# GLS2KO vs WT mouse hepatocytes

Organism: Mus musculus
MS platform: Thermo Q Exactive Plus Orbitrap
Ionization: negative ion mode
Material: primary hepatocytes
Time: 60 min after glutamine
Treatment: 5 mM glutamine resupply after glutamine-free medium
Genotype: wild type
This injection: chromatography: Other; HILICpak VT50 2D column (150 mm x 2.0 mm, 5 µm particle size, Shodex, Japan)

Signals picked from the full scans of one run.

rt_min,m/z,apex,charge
52.66,126.925,1.2e5,-
52.68,99.050,8.5e4,-
52.69,126.859,8.1e4,-
52.69,69.010,7.5e4,-
52.69,75.075,5.7e4,-
52.69,100.961,5.0e4,-
52.71,119.035,1.8e5,1
52.71,72.993,1.4e5,-
52.71,96.960,1.2e5,-
52.72,126.885,1.5e5,-
52.77,98.849,9.4e4,-
52.77,372.667,5.0e4,-
52.78,126.760,1.3e5,-
52.78,76.012,1.1e5,-
52.81,72.993,1.5e5,-
52.81,127.052,1.5e5,-
52.84,413.945,1.0e5,-
52.84,74.942,6.9e4,-
52.90,101.025,1.9e5,-
52.90,85.005,1.0e5,-
52.90,69.010,8.9e4,-
52.91,127.603,4.6e4,-
52.94,127.255,6.2e4,-
52.94,126.557,6.1e4,-
52.95,126.214,8.0e4,-
52.95,127.602,7.9e4,-
52.97,72.993,1.8e5,-
52.97,126.859,7.8e4,-
53.00,127.051,2.8e5,-
53.03,72.993,1.4e5,-
53.04,126.884,5.5e4,-
53.07,126.858,8.8e4,-
53.07,126.951,6.5e4,-
53.07,99.050,4.5e4,-
53.08,126.885,9.5e4,-
53.10,127.052,9.9e4,-
53.11,126.886,1.4e5,-
53.11,74.942,4.3e4,-
53.12,72.993,1.4e5,-
53.17,72.993,2.1e5,-
53.17,126.885,1.4e5,-
53.17,89.025,1.3e5,-
53.17,126.859,8.2e4,-
53.17,126.952,6.2e4,-
53.17,127.602,5.8e4,-
53.17,126.935,4.6e4,-
53.18,96.960,1.3e5,-
53.18,127.255,4.3e4,-
53.20,75.075,8.4e4,-
53.20,372.667,4.4e4,-
53.21,116.935,1.4e5,-
53.21,126.926,9.9e4,-
53.23,100.961,5.2e4,-
53.24,69.010,8.5e4,-
53.26,126.925,1.3e5,-
53.26,98.849,1.1e5,-
53.26,74.942,8.1e4,-
53.28,126.760,2.3e5,-
53.28,99.050,1.1e5,-
53.28,127.254,4.7e4,-
53.30,126.557,6.8e4,-
53.31,127.255,4.9e4,-
53.34,126.886,8.3e4,-
53.34,126.858,8.2e4,-
53.34,126.213,6.1e4,-
53.34,126.951,5.0e4,-
53.37,127.052,2.3e5,-
53.37,126.760,1.8e5,-
53.37,72.993,1.8e5,-
53.37,96.960,1.2e5,-
53.37,85.005,1.1e5,-
53.37,69.010,1.0e5,-
53.37,117.020,6.8e4,1
53.37,74.025,4.2e4,-
53.38,98.849,8.2e4,-
53.41,127.051,1.6e5,-
53.43,116.072,4.1e4,-
53.47,99.050,7.9e4,-
53.47,75.075,6.6e4,-
53.47,74.942,5.6e4,-
53.49,76.012,9.6e4,-
53.49,98.849,7.4e4,-
53.49,127.603,7.0e4,-
53.49,127.255,4.7e4,-
53.50,126.760,2.7e5,-
53.50,127.052,2.4e5,-
53.54,126.858,7.3e4,-
53.57,96.960,1.3e5,-
53.57,100.961,5.4e4,-
53.59,126.214,7.7e4,-
53.59,126.924,7.5e4,-
53.59,126.952,7.4e4,-
53.60,126.760,1.9e5,-
53.61,99.050,7.1e4,-
53.61,75.075,5.8e4,-
53.61,127.255,4.5e4,-
53.63,126.885,1.4e5,-
53.64,126.925,1.2e5,-
53.64,96.960,1.1e5,-
53.66,72.993,1.5e5,-
